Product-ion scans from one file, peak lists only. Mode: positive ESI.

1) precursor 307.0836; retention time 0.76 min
mz  relative abundance [%]
307.084  100

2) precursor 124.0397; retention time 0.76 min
mz  relative abundance [%]
124.040  100

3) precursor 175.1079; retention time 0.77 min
mz  relative abundance [%]
175.108  100

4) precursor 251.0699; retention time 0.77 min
mz  relative abundance [%]
251.070  100

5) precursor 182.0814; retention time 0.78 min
mz  relative abundance [%]
182.081  100

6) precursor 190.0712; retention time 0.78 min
mz  relative abundance [%]
188.074  9
190.071  100

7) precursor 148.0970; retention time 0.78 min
mz  relative abundance [%]
147.101  1
148.097  100

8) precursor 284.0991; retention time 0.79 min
mz  relative abundance [%]
284.099  100

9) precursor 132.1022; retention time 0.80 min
mz  relative abundance [%]
132.102  100

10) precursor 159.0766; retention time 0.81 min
mz  relative abundance [%]
159.077  100

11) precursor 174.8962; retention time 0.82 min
mz  relative abundance [%]
174.896  100

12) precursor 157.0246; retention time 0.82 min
mz  relative abundance [%]
157.025  100

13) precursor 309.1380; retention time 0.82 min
mz  relative abundance [%]
309.138  100

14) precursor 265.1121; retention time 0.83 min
mz  relative abundance [%]
265.112  100

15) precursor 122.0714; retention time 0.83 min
mz  relative abundance [%]
120.066  9
122.071  100

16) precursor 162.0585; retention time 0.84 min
mz  relative abundance [%]
162.059  100

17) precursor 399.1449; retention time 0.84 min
mz  relative abundance [%]
399.145  100

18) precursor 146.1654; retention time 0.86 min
mz  relative abundance [%]
146.166  100

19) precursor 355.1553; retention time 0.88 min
mz  relative abundance [%]
355.155  100

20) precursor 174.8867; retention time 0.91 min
mz  relative abundance [%]
174.887  100

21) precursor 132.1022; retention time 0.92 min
mz  relative abundance [%]
132.102  100

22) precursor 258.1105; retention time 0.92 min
mz  relative abundance [%]
258.110  100

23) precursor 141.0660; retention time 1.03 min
mz  relative abundance [%]
141.066  100

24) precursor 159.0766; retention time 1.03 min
mz  relative abundance [%]
159.076  100

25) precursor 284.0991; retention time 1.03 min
mz  relative abundance [%]
284.099  100

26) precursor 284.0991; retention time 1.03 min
mz  relative abundance [%]
152.057  100

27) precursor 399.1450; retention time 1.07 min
mz  relative abundance [%]
399.145  100

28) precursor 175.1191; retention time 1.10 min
mz  relative abundance [%]
175.119  100

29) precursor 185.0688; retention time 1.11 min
mz  relative abundance [%]
184.074  14
185.069  100

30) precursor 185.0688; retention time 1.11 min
mz  relative abundance [%]
55.967  14
67.994  14
73.933  14
74.092  19
98.962  17
114.956  100
115.964  18
116.973  40
117.980  32
132.967  12
139.064  15
